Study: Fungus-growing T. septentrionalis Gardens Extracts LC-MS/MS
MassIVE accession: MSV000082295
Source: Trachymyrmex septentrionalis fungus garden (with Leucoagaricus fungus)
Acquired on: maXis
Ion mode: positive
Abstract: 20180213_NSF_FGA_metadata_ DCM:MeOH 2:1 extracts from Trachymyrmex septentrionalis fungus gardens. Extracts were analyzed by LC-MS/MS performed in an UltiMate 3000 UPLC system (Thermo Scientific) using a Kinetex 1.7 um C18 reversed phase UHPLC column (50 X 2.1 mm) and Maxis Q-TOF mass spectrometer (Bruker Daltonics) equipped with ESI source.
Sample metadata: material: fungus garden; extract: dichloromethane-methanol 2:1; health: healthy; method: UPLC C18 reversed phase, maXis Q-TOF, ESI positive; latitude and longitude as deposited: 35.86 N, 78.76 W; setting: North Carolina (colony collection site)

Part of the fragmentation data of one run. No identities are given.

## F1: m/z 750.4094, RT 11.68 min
748.615 66
747.657 75
747.586 73
747.212 67
712.394 151
711.391 373
710.385 345
709.378 999
693.347 65
679.595 65
397.146 72
353.233 71
287.081 81
173.079 64

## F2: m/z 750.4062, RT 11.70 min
748.742 69
748.486 82
747.689 65
746.619 113
712.382 244
711.453 60
711.375 396
710.378 463
709.377 999
693.350 83
353.233 70
272.971 76
119.955 88
116.117 71

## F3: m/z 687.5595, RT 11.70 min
687.561 999
685.469 218
669.562 120
643.434 132
541.456 184
433.316 156
393.314 180
375.280 148
374.289 168
316.917 142
207.100 150
158.960 144
151.986 130
137.068 360

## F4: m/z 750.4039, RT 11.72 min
748.485 166
725.489 122
725.182 108
712.401 210
711.816 108
711.400 326
710.381 498
709.390 999
709.314 123
591.548 102
563.507 111
427.246 117
413.263 91
163.077 116

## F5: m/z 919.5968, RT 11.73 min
919.589 953
917.737 283
681.334 173
641.308 999
640.277 364
639.232 171
608.261 187
600.507 155
599.252 159
582.297 215
581.267 304
537.235 157
364.912 147
312.038 147

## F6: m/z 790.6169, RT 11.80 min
787.012 163
724.616 225
723.643 361
723.535 250
722.629 999
721.611 179
704.599 223
488.255 165
465.240 148
381.284 161
371.320 160
198.986 198
160.026 161
124.089 259

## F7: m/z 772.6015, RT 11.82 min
724.147 46
709.485 54
706.621 134
705.623 335
705.561 47
704.757 47
704.620 999
704.500 70
577.530 64
518.945 41
331.394 48
216.920 67
195.005 57
185.081 51

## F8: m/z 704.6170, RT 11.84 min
704.610 999
702.578 85
701.632 86
669.431 62
603.482 97
558.951 99
494.385 90
447.355 61
407.291 62
371.232 68
368.174 91
340.117 72
315.186 63
115.090 160

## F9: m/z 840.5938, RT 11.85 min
838.513 79
836.677 88
819.738 88
819.524 81
775.909 88
745.318 84
730.670 77
728.603 99
715.967 90
709.559 96
705.772 90
705.621 624
705.566 121
704.618 999

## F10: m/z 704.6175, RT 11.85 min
704.615 999
702.683 61
666.634 57
636.395 64
622.020 111
593.122 122
431.202 57
423.045 85
409.369 100
322.924 82
283.292 87
245.005 98
215.137 70
199.034 119

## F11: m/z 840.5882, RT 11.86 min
838.307 80
785.201 53
712.944 52
706.618 104
705.619 266
704.617 999
704.499 53
703.410 45
638.224 60
613.482 50
544.048 64
523.014 69
425.206 59
241.025 66

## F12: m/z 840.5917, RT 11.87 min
840.604 53
837.544 107
824.524 62
734.551 46
706.618 143
705.622 413
704.617 999
702.638 48
700.874 62
498.988 86
430.314 45
411.286 90
320.103 79
258.157 50

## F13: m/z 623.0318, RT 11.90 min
623.033 999
558.028 268
540.007 576
519.913 110
477.988 175
415.987 171
394.993 125
393.975 265
351.959 156
331.961 135
310.939 118
289.943 177
207.973 131
123.996 111

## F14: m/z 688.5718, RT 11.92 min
688.566 999
685.474 190
671.130 202
670.537 460
666.761 316
647.392 299
605.036 290
573.607 375
391.301 190
378.308 228
360.295 269
347.237 214
155.085 264
137.069 715

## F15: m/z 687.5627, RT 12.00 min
687.555 999
685.563 249
669.540 141
639.489 155
630.562 143
573.474 320
525.754 159
453.253 141
433.306 175
333.112 148
325.268 139
209.098 173
137.066 556
116.975 138

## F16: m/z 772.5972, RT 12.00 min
705.610 263
705.551 142
705.242 148
704.614 999
469.205 139
461.387 121
384.237 129
355.071 134
277.974 164
248.032 141
226.956 153
195.006 233
142.062 206
116.092 194

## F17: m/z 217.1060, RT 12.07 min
217.103 999
174.909 70
161.109 108
150.121 74
142.079 74
106.069 149

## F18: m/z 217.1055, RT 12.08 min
217.104 999
189.128 36
174.106 106
161.092 53
160.096 77
150.107 75
131.089 43

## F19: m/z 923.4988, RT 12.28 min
906.493 105
667.653 105
666.630 179
600.249 232
599.240 572
581.234 132
519.275 110
350.006 139
349.008 999
326.290 122
325.271 457
301.135 104
256.965 181
216.919 111

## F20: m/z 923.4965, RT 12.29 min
923.490 510
920.474 99
716.815 92
666.641 217
600.298 92
599.231 236
575.522 112
519.294 145
349.003 999
326.282 189
325.273 297
256.961 178
198.869 90
125.137 131

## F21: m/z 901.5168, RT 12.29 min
577.511 86
576.497 210
575.503 454
455.187 85
348.996 145
327.280 97
326.278 351
325.331 83
325.276 999
313.276 91
286.991 106
264.849 108
155.018 88
135.120 83

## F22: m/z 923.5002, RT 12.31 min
923.507 287
921.997 167
710.761 138
600.245 218
599.231 419
581.227 142
575.509 249
562.929 155
519.263 215
349.007 999
325.278 280
256.959 259
121.099 138
95.086 131

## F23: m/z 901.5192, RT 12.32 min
577.516 186
576.507 99
575.504 397
551.503 63
495.153 70
461.266 79
441.279 66
349.011 63
327.282 66
326.283 333
325.276 999
230.050 65
190.075 65
135.114 68

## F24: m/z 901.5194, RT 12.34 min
775.532 145
707.562 135
576.513 304
575.531 211
575.495 520
549.488 151
349.009 213
326.279 612
325.275 999
324.997 137
315.041 108
281.228 135
256.956 111
211.041 162

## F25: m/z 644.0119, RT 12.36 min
644.007 999
599.309 114
528.035 89
516.970 136
487.342 95
487.242 102
410.717 90
359.012 104
354.975 98
270.863 90
252.851 104
153.935 114
125.099 92
123.117 117

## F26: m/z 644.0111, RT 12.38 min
644.013 999
622.024 118
595.733 165
510.655 135
508.191 118
485.036 158
457.230 162
437.686 176
336.849 125
254.982 209
214.923 118
186.060 121
158.971 155
153.893 142

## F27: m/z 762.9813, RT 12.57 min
740.947 130
739.962 304
737.906 131
722.934 140
721.947 999
705.946 109
696.964 172
695.974 665
693.959 114
678.956 185
677.968 858
675.956 110
602.028 356
540.000 212

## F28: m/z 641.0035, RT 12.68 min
641.006 195
603.029 177
602.030 999
582.031 154
558.650 200
558.024 208
540.021 149
516.343 203
508.706 229
443.153 193
434.708 151
431.702 157
417.944 162
397.980 170

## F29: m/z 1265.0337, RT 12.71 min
880.538 75
730.101 75
705.987 230
704.044 92
682.911 76
646.042 81
645.011 265
644.012 999
643.934 92
622.032 364
496.822 90
256.998 76
246.865 89
230.889 81

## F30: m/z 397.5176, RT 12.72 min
393.983 131
375.948 111
353.979 113
338.989 131
331.960 109
316.979 154
298.972 256
177.975 148
175.981 100
151.983 136
133.971 432
131.974 240
115.959 999
113.965 299

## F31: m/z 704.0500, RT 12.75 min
650.978 111
645.005 107
643.999 999
637.777 131
622.032 142
602.024 263
568.702 118
550.052 125
541.576 104
538.533 140
501.743 112
499.702 91
302.826 93
300.909 124

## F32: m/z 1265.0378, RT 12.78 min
1121.087 49
957.720 70
872.649 54
808.680 45
773.705 44
645.014 130
644.014 999
643.951 60
639.038 59
622.086 47
622.022 284
619.811 46
571.608 44
140.073 71

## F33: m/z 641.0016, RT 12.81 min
640.994 283
619.648 168
603.007 269
602.021 999
582.021 252
542.710 220
519.997 164
511.444 207
477.984 390
394.970 178
382.851 193
363.995 213
362.995 174
320.988 240

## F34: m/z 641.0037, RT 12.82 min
641.013 280
602.023 999
582.039 112
582.005 75
574.782 94
562.147 86
492.696 75
478.821 136
444.818 97
407.781 108
338.999 111
325.809 80
254.970 97
133.966 113

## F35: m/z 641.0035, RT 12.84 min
641.009 234
604.037 115
603.048 170
602.036 999
556.879 140
548.768 161
546.317 115
544.717 140
543.027 191
499.148 122
457.408 226
360.194 119
334.819 109
323.235 159

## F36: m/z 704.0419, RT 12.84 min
694.595 130
677.976 126
645.018 158
644.011 999
641.977 183
622.059 167
622.020 325
602.014 131
540.043 142
521.693 161
480.768 133
462.945 160
310.923 154
175.037 137

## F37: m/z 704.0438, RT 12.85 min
695.970 95
659.996 93
644.006 999
642.499 151
622.010 123
602.043 124
540.007 104
489.117 121
429.921 101
408.925 114
370.963 150
343.824 93
296.930 161
204.937 123

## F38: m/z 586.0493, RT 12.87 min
560.014 131
559.019 102
558.013 999
484.749 102
476.019 168
391.977 212
376.803 117
351.905 122
327.963 148
244.935 111
195.978 100
186.955 139
168.007 106
149.066 168

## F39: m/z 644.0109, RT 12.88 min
644.009 999
639.960 97
602.023 233
583.192 94
583.033 143
562.011 125
459.685 95
458.875 130
435.974 125
332.854 101
311.826 100
301.904 107
287.951 87
226.901 95

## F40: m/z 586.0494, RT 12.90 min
559.017 167
558.024 999
474.724 101
411.981 116
393.970 132
375.232 89
333.790 82
317.112 82
310.939 91
309.948 99
305.774 98
258.837 88
228.915 85
164.012 99

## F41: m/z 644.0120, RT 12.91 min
644.013 999
619.948 115
602.021 485
582.055 132
582.020 233
455.994 134
436.761 100
393.965 131
347.813 94
269.830 100
255.987 189
173.131 97
158.961 96
157.927 129

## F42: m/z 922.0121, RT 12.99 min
922.006 999
760.581 144
748.946 148
726.705 126
721.500 190
711.949 171
711.910 259
644.011 124
622.040 198
483.067 154
480.814 134
398.741 144
316.884 157
303.118 161

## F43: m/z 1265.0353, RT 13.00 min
845.897 156
727.933 123
711.914 101
645.018 154
644.012 999
642.398 144
622.027 389
586.022 123
564.858 105
513.046 97
394.964 96
345.200 136
337.850 92
330.804 156

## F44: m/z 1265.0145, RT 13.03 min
1231.442 126
1062.459 155
923.131 180
838.554 197
793.640 136
645.033 319
644.079 267
644.012 999
626.314 145
622.061 141
622.010 193
561.673 162
560.818 174
307.194 153

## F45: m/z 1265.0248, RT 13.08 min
1169.301 82
1167.379 74
1080.528 97
843.665 115
775.894 77
706.595 73
645.010 160
644.009 999
641.636 72
622.025 104
621.990 85
611.716 103
596.605 82
528.777 71

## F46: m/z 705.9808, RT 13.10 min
705.983 384
690.923 70
685.978 120
665.965 93
645.693 72
644.955 92
644.005 999
623.045 129
622.018 190
617.965 77
602.017 85
464.943 80
392.813 114
364.941 65

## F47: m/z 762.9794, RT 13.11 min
739.978 122
722.938 118
721.947 723
720.997 113
696.974 101
695.980 576
678.971 346
677.968 999
675.979 124
675.456 107
617.960 112
603.020 124
602.016 377
564.017 120

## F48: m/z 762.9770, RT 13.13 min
739.962 337
722.950 153
721.942 449
720.959 138
705.969 120
696.982 181
695.962 237
678.978 317
677.965 999
602.020 328
585.999 136
581.997 115
540.009 162
226.982 124

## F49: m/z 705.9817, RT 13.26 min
705.973 187
685.988 193
646.011 61
645.027 77
644.011 999
602.021 468
540.026 71
519.999 86
477.981 99
453.909 66
423.163 59
310.055 119
279.000 135
167.020 59

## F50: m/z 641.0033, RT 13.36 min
640.999 148
603.041 231
602.021 999
582.018 132
540.015 144
535.724 118
518.012 112
510.789 136
438.790 231
350.842 116
339.000 160
315.954 146
248.943 128
214.917 158

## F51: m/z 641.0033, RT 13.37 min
640.999 171
636.017 119
604.018 159
603.038 215
602.024 999
574.194 115
562.116 153
561.010 149
479.123 159
444.822 133
436.902 135
413.935 159
188.917 127
120.970 175

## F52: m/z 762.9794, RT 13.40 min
739.980 182
721.951 999
696.987 122
695.978 533
685.971 118
677.962 591
676.943 121
675.954 119
622.031 216
602.027 400
564.031 102
540.008 153
331.925 108
105.986 117

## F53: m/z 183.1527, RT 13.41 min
158.899 174
136.950 110
132.976 157
131.975 217
126.972 184
118.944 143
115.962 122
113.966 453
100.945 190
98.959 145
97.969 999

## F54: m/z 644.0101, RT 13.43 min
644.013 999
639.970 61
637.967 79
621.257 57
602.033 143
582.004 142
557.826 78
482.748 61
469.897 61
460.017 77
363.034 88
290.982 67
246.111 80
131.958 91

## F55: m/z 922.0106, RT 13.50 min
922.001 999
859.901 93
785.939 85
696.952 90
692.909 110
644.020 105
622.028 111
589.760 131
585.040 99
384.907 120
356.857 111
337.104 128
322.999 111
304.138 117

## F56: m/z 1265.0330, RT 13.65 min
907.954 90
767.169 82
644.008 999
643.923 96
643.563 101
622.095 74
600.517 97
581.308 88
452.770 88
437.204 93
403.025 99
360.851 71
247.150 105
224.087 100

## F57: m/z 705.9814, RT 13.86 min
705.981 728
685.962 202
660.378 121
644.010 999
603.030 141
602.057 189
602.015 420
599.975 160
582.002 185
522.780 178
464.867 150
340.867 128
277.049 132
248.992 125

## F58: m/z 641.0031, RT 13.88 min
641.000 100
637.966 92
623.035 94
620.498 80
603.045 87
602.202 83
602.037 999
601.987 366
582.024 231
538.011 92
518.018 134
479.996 80
269.980 115
188.011 80

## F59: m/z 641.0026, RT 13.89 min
632.961 93
617.985 92
604.022 86
603.029 199
602.361 114
602.021 999
540.006 88
457.940 78
456.992 84
412.953 72
307.995 98
291.997 83
290.968 75
279.986 108

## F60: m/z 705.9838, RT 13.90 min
705.982 770
644.961 127
644.012 999
631.982 125
622.055 129
603.017 311
602.034 342
582.044 166
581.996 152
536.034 155
487.852 191
450.928 115
443.172 109
410.080 145

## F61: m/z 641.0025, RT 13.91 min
637.935 71
603.014 180
602.027 999
601.779 88
582.016 129
561.993 91
540.775 61
539.994 72
522.008 66
455.990 190
453.997 75
395.963 123
320.995 116
297.154 98

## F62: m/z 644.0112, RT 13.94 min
644.004 999
639.961 108
624.033 69
621.951 71
602.023 786
540.011 70
521.963 84
468.881 74
373.956 125
372.972 95
338.914 126
288.990 108
277.905 79
167.987 144

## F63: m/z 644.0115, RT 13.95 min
644.011 999
639.968 164
603.038 455
602.021 758
582.028 194
540.994 99
513.881 96
478.974 125
468.493 132
397.860 99
393.964 105
371.968 112
336.943 146
123.012 103

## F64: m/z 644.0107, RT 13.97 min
644.001 999
640.999 165
603.013 303
602.035 814
597.978 183
562.010 193
519.984 153
500.003 166
425.030 168
331.960 215
326.889 310
309.968 180
290.963 165
290.934 198
